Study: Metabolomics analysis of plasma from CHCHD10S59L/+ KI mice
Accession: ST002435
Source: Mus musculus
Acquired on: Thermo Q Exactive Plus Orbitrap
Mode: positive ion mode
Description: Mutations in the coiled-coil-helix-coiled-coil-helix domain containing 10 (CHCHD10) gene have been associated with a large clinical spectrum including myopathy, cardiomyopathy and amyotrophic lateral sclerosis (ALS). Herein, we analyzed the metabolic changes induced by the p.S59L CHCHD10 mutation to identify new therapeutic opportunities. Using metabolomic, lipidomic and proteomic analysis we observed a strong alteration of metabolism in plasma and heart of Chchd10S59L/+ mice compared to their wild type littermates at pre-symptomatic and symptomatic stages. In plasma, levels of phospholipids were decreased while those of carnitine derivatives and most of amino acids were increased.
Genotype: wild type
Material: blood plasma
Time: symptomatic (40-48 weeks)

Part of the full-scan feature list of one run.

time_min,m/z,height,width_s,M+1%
9.82,171.077,1.2e6,5,-
9.82,790.994,6.4e5,2,86
9.83,778.993,9.5e5,2,94
9.83,588.316,7.2e5,3,45
9.83,603.352,3.8e5,1,56
9.83,520.033,2.9e5,3,-
9.83,83.061,1.7e6,2,-
9.83,664.380,4.0e5,3,-
9.83,520.658,3.1e5,3,-
9.83,766.994,1.1e6,2,115
9.83,566.310,7.9e5,5,30
9.83,560.335,3.9e5,3,-
9.83,582.378,3.7e5,3,-
9.83,665.382,3.1e5,2,-
9.84,468.310,8.1e5,3,-
9.84,332.694,7.0e5,3,35
9.84,502.331,4.0e5,3,-
9.84,520.827,3.2e5,2,-
9.84,143.082,1.1e6,4,-
9.84,289.178,4.3e5,2,-
9.86,496.058,6.8e5,3,-
9.86,171.149,5.2e5,31,-
9.86,215.085,3.5e5,10,-
9.86,599.442,3.1e5,3,-
9.86,117.074,3.2e5,5,-
9.87,496.630,1.4e6,3,31
9.87,149.100,9.2e5,53,-
9.87,770.966,2.9e5,3,-
9.87,151.116,6.2e5,24,-
9.87,564.316,1.8e6,5,42
9.87,58.065,4.3e5,3,-
9.87,536.298,3.7e5,4,-
9.87,518.811,3.7e5,4,-
9.87,139.988,2.5e5,13,-
9.88,125.000,1.3e6,5,-
9.88,86.061,6.2e5,10,-
9.88,765.987,2.8e5,2,-
9.88,144.066,1.6e6,45,-
9.88,496.046,1.2e6,3,29
9.88,98.985,1.2e6,4,-
9.88,217.108,3.6e5,7,-
9.89,756.497,9.1e5,3,-
9.89,391.286,5.4e5,2,-
9.89,158.099,3.1e5,1,-
9.89,163.133,2.5e5,3,-
9.89,204.087,2.5e5,3,-
9.89,522.798,8.6e5,3,64
9.89,595.258,8.0e5,5,-
9.89,166.063,2.4e5,6,-
9.90,160.097,1.2e6,8,-
9.90,496.642,4.4e5,2,-
9.90,766.488,3.1e5,2,-
9.90,736.479,5.5e5,3,52
9.90,61.041,5.2e5,9,-
9.91,70.066,4.1e5,8,-
9.91,585.229,4.0e5,2,-
9.91,596.261,2.4e5,2,-
9.91,522.358,1.0e6,2,28
9.91,538.352,6.5e5,4,31
9.91,200.092,4.4e5,3,-
9.91,72.082,4.2e5,5,-
9.91,518.818,3.0e5,2,-
9.91,289.178,2.7e5,2,-
9.92,130.050,2.0e6,4,-
9.92,287.111,6.3e5,3,-
9.92,102.092,5.8e5,9,-
9.92,534.320,5.6e5,3,37
9.92,506.318,2.4e5,2,73
9.93,668.416,5.3e5,4,46
9.93,86.061,5.2e5,2,-
9.93,279.171,3.9e5,3,16
9.94,132.077,1.4e6,5,-
9.95,582.305,2.4e5,4,-
9.96,516.308,9.9e5,4,23
9.96,282.280,6.2e5,1,26
9.96,296.259,5.0e5,1,20
9.96,280.264,2.5e5,1,-
9.97,114.067,4.4e5,11,-
9.97,262.166,1.5e6,3,12
9.97,532.281,6.1e5,5,-
9.97,61.041,4.4e5,3,-
9.98,584.336,1.6e6,4,29
9.98,564.368,5.3e5,3,34
9.99,504.307,3.2e5,3,-
10.01,316.224,5.9e5,4,19
10.02,61.041,4.6e5,2,-
10.02,70.066,3.7e5,2,-
10.03,88.076,1.7e6,20,6
10.03,74.097,9.7e5,18,-
10.03,72.082,8.4e5,11,-
10.03,59.061,2.6e5,12,-
10.06,540.367,1.8e6,3,31
10.06,708.447,1.2e6,3,-
10.06,416.112,6.5e5,4,17
10.07,692.416,1.2e6,3,35
10.07,204.124,7.4e5,5,-
10.07,709.451,5.7e5,3,23
10.07,550.315,5.1e5,6,28
10.07,58.066,4.5e5,1,-
10.07,325.188,3.6e5,3,22
10.07,176.165,3.0e5,4,-
10.07,296.259,4.7e5,2,-
10.08,127.051,9.2e5,3,-
10.08,61.041,5.0e5,2,-
10.09,70.066,5.0e5,3,-
10.09,59.074,2.8e5,1,-
10.09,86.061,6.0e5,10,-
10.09,139.988,3.0e5,4,-
10.10,83.061,1.7e6,12,-
10.10,70.066,4.4e5,8,-
10.10,552.294,3.6e5,4,-
10.10,582.320,3.3e5,2,36
10.10,163.110,1.3e6,5,8
10.10,542.325,3.7e5,4,35
10.10,294.687,2.4e5,5,-
10.11,128.071,1.7e6,124,-
10.11,102.092,1.6e6,5,7
10.11,578.347,9.1e5,3,30
10.11,112.076,7.3e5,20,-
10.11,61.041,5.2e5,2,-
10.11,223.989,3.6e5,8,-
10.11,160.134,2.8e5,5,-
10.11,175.108,8.0e5,6,-
10.11,558.320,6.7e5,4,31
10.11,518.325,5.2e5,3,32
10.11,271.667,4.7e5,2,-
10.11,576.331,3.4e5,6,-
10.12,103.040,8.1e5,4,-
10.12,166.086,6.3e5,9,-
10.12,60.082,3.4e5,3,-
10.12,240.090,2.5e5,4,-
10.12,118.053,5.3e5,2,-
10.12,124.087,3.7e5,23,-
10.12,239.149,2.4e5,33,-
10.14,574.315,3.1e5,3,-
10.14,59.074,6.6e5,3,-
10.14,319.224,5.8e5,3,-
10.14,118.119,4.0e5,2,-
10.14,236.939,2.8e5,26,-
10.15,74.061,5.3e5,18,-
10.15,118.121,8.0e5,1,-
10.15,176.140,3.1e5,5,-
10.16,119.084,1.9e6,5,-
10.16,483.365,1.8e6,4,24
10.16,59.074,6.9e5,1,-
10.16,348.071,3.0e5,5,-
10.16,160.122,2.6e5,5,-
10.16,690.400,2.7e5,3,-
10.17,562.352,7.3e5,4,42
10.17,255.134,3.5e5,3,-
10.17,156.042,1.4e6,5,-
10.17,273.122,2.9e5,3,-
10.18,83.061,2.1e6,6,-
10.18,140.068,2.0e6,5,-
10.18,114.092,7.4e5,17,-
10.18,317.256,4.7e5,3,-
10.18,120.102,4.4e5,50,-
10.18,315.229,4.0e5,2,-
10.18,98.985,3.0e5,24,-
10.18,258.151,2.9e5,3,-
10.18,297.179,2.9e5,4,-
10.19,262.129,4.0e5,3,-
10.19,184.072,7.7e5,4,-
10.19,510.320,4.9e5,10,-
10.20,572.298,3.9e5,3,34
10.20,123.100,3.0e5,35,-
10.21,72.082,5.9e5,7,-
10.23,60.045,4.4e5,12,-
10.23,61.041,5.0e5,1,-
10.23,74.097,9.6e5,9,-
10.24,86.061,5.7e5,3,-
10.24,174.113,3.9e5,4,-
10.25,664.384,1.7e6,3,36
10.25,104.108,1.4e6,11,-
10.25,152.071,4.5e5,4,9
10.25,70.066,3.6e5,2,-
10.25,480.346,2.9e5,4,24
10.26,151.036,3.8e5,9,-
10.27,72.082,7.3e5,8,-
10.27,61.041,5.1e5,5,-
10.28,576.331,6.6e5,5,30
10.28,558.319,8.0e5,7,30
10.28,176.129,3.5e5,4,-
10.29,538.343,7.7e5,3,10
10.29,102.092,5.0e5,26,-
10.29,468.346,2.4e5,3,-
10.30,552.330,2.5e5,4,-
10.30,86.061,5.3e5,2,-
10.30,70.066,3.9e5,4,-
10.30,130.050,3.2e5,5,-
10.31,187.108,5.1e5,4,12
10.31,540.368,5.0e5,5,27
10.31,74.061,4.2e5,7,-
10.31,213.124,2.9e5,10,-
10.32,267.664,1.9e6,4,29
10.32,556.303,1.5e6,5,26
10.32,189.124,9.3e5,5,11
10.33,572.276,5.7e5,5,30
10.33,552.322,2.9e5,2,-
10.33,141.066,9.1e5,4,8
10.33,61.041,5.1e5,2,-
10.33,590.310,3.3e5,3,25
10.36,114.092,5.5e5,7,-
10.36,84.081,3.3e5,5,-
10.36,678.400,7.9e5,3,36
10.36,145.100,6.0e5,4,-
10.36,287.197,5.9e5,3,17
10.36,102.056,2.8e5,9,-
10.36,452.315,2.7e5,3,31
10.36,259.666,1.4e6,4,41
10.36,551.171,2.8e5,5,-
10.37,166.084,4.3e5,4,-
10.37,224.627,4.2e5,3,24
10.37,574.292,3.5e5,3,30
10.37,267.135,3.2e5,3,14
10.37,580.363,2.5e5,9,-
10.37,129.066,1.3e6,3,8
10.37,146.106,5.3e5,5,15
10.38,582.342,2.9e5,3,27
10.39,547.387,9.3e5,3,38
10.39,538.387,2.6e5,4,38
10.40,560.335,3.3e5,8,-
10.40,574.315,2.7e5,5,35
10.40,86.061,5.6e5,6,-
10.41,83.061,1.9e6,132,-
10.41,454.330,3.4e5,3,32
10.41,198.088,8.7e5,3,8
10.41,114.092,5.2e5,6,-
10.41,151.036,2.5e5,3,-
10.42,132.102,2.0e6,33,-
10.43,522.321,3.1e5,4,31
10.44,676.385,3.1e5,4,35
10.45,325.249,3.3e5,1,32
10.45,508.305,9.8e5,5,31
10.46,61.041,5.8e5,6,-
10.46,567.314,2.4e5,8,-
10.47,532.304,4.2e5,6,29
10.49,406.271,3.6e5,3,22
10.50,533.371,1.3e6,3,30
10.50,191.103,1.4e6,3,8
10.50,566.311,9.0e5,8,-
10.50,70.066,6.3e5,7,8
10.50,197.090,5.9e5,4,10
10.50,152.071,2.7e5,3,-
10.50,213.064,2.4e5,3,-
10.51,112.076,8.8e5,8,8
10.51,564.295,1.2e6,3,28
10.51,540.369,2.7e5,5,27
10.52,576.331,9.4e5,6,30
10.53,496.341,1.3e6,1,29
10.53,72.045,4.5e5,5,-
10.53,296.259,4.0e5,2,-
10.53,524.373,3.4e5,2,30
10.54,70.066,5.0e5,3,-
10.55,594.306,2.7e5,5,36
10.58,572.298,6.3e5,3,-
10.58,518.326,4.6e5,3,-
10.59,61.041,5.1e5,6,-
10.60,592.326,1.4e6,4,29
10.60,522.357,4.3e5,4,35
10.60,578.347,3.2e5,10,-
10.60,554.345,2.4e5,3,-
10.60,588.272,3.0e5,3,30
10.61,104.108,1.9e6,9,-
10.61,132.077,6.4e5,11,-
10.61,204.124,4.8e5,8,13
10.61,265.155,4.3e5,4,-
10.61,70.066,3.9e5,3,-
10.61,120.102,3.4e5,6,-
10.61,160.134,2.8e5,3,-
10.63,513.340,2.6e5,8,21
10.63,190.119,3.4e5,4,-
10.65,130.050,6.1e5,5,-
10.66,512.336,8.7e5,8,-
10.66,61.041,4.8e5,3,-
10.66,594.342,4.3e5,3,37
10.66,325.249,3.3e5,3,24
10.67,120.102,3.4e5,3,-
10.67,722.463,7.7e5,4,43
10.68,70.066,3.8e5,3,-
10.68,102.056,7.7e5,4,6
10.69,195.074,5.0e5,3,7
10.70,114.092,5.3e5,16,-
10.70,512.372,2.4e5,3,35
10.70,201.124,5.2e5,4,12
10.71,590.310,1.8e6,4,29
10.71,130.050,6.8e5,7,-
10.71,138.055,1.0e6,4,10
10.71,100.076,3.2e5,6,-
10.72,166.087,1.3e6,4,-
10.72,144.102,6.1e5,9,-
10.72,179.005,5.8e5,4,-
10.75,524.372,2.5e5,9,-
10.76,70.066,7.7e5,8,6
10.76,61.041,5.0e5,5,-
10.76,113.071,1.1e6,4,7
10.76,114.055,3.7e5,12,-
10.76,619.446,3.5e5,3,46
10.76,436.247,3.0e5,5,-
10.77,214.059,1.1e6,4,10
10.77,72.082,7.1e5,39,-
10.77,120.102,3.2e5,6,-
10.77,115.087,3.2e5,4,-
10.78,574.313,1.9e6,6,29
10.78,590.287,9.8e5,6,29
10.78,143.082,7.3e5,3,8
10.78,510.320,6.3e5,9,24
10.78,534.320,5.5e5,6,-
10.79,497.345,2.7e5,2,-
10.79,187.145,6.0e5,4,-
10.79,112.076,5.1e5,6,-
10.79,61.041,5.1e5,3,-
10.79,130.050,3.8e5,5,-
10.79,267.664,2.7e5,8,-
10.79,73.029,2.4e5,35,-
10.80,554.336,1.3e6,7,-
10.80,450.226,4.8e5,5,-
10.80,176.111,2.6e5,5,-
10.84,694.431,1.4e6,4,37
10.86,86.061,8.9e5,35,-
10.87,61.041,5.2e5,9,-
10.88,477.308,3.1e5,3,27
10.89,178.087,4.1e5,5,10
10.90,74.097,9.9e5,38,-
10.91,229.119,5.9e5,4,-
10.91,120.102,3.7e5,25,-
10.92,102.092,4.2e5,15,7
10.92,533.371,2.5e5,4,38
10.98,112.076,5.3e5,20,-
10.98,114.092,5.2e5,11,-
10.99,680.416,4.2e5,3,42
10.99,482.253,4.1e5,3,30
10.99,255.038,1.4e6,4,10
10.99,455.140,3.8e5,3,-
10.99,104.108,7.3e5,10,-
10.99,132.077,6.3e5,1,-
10.99,147.077,2.4e5,6,-
11.00,114.092,5.5e5,3,-
11.00,584.068,3.5e5,4,30
11.00,229.155,1.0e6,35,14
11.00,309.130,5.4e5,16,-
11.01,276.102,2.1e6,4,12
11.01,534.320,5.3e5,6,-
11.01,554.348,4.5e5,4,-
11.01,151.097,2.6e5,106,-
11.01,191.091,2.4e5,4,-
11.01,199.072,1.5e6,5,11
11.01,70.066,4.3e5,34,-
11.02,149.027,8.6e5,5,-
11.02,74.097,7.0e5,1,-
11.02,262.140,7.0e5,7,-
11.02,74.024,3.5e5,4,-
11.03,564.295,1.1e6,7,29
11.03,145.097,8.2e5,4,-
11.03,218.080,7.4e5,5,-
11.03,594.342,6.0e5,6,-
11.03,584.321,3.3e5,3,-
11.03,560.090,3.2e5,4,-
11.03,433.158,1.0e6,3,17
11.03,604.290,4.7e5,8,34
11.03,72.082,3.9e5,4,-
11.03,144.982,5.7e5,12,-
11.03,466.258,3.3e5,4,46
11.03,146.981,2.5e5,11,-
11.04,666.400,2.6e5,3,33
11.04,215.067,4.2e5,5,-
11.04,100.076,4.0e5,21,-
11.04,348.022,3.2e5,7,-
11.05,498.357,5.5e5,3,31
11.05,104.071,3.1e5,98,-
11.05,113.964,2.9e5,12,-
11.06,300.025,3.7e5,8,-
11.06,61.041,4.9e5,1,-
11.06,736.442,3.1e5,3,-
11.06,345.021,3.1e5,8,-
11.06,693.023,3.0e5,8,-
11.07,348.014,7.1e5,10,-
11.07,160.061,3.9e5,8,-
11.07,154.991,2.8e5,11,-
11.07,159.077,8.9e5,5,-
11.07,141.959,3.4e5,20,-
11.07,708.041,7.7e5,10,31
11.07,182.986,6.8e5,21,-
11.07,599.340,2.4e5,7,-
11.08,691.014,2.0e6,9,59
11.08,74.061,5.5e5,64,-
11.08,303.024,5.3e5,10,-
11.08,336.193,3.3e5,3,22
11.08,391.069,2.9e5,57,-
11.08,131.082,2.5e5,4,-
11.09,598.337,7.1e5,9,-
11.09,689.019,3.0e5,7,50
11.09,691.517,2.4e5,6,-
11.11,496.341,9.3e5,2,27
11.11,524.373,2.8e5,2,-
11.11,680.416,6.7e5,4,37
11.11,114.092,5.6e5,13,-
11.11,474.226,2.9e5,4,25
11.12,440.242,2.9e5,4,22
11.14,86.061,6.0e5,7,-
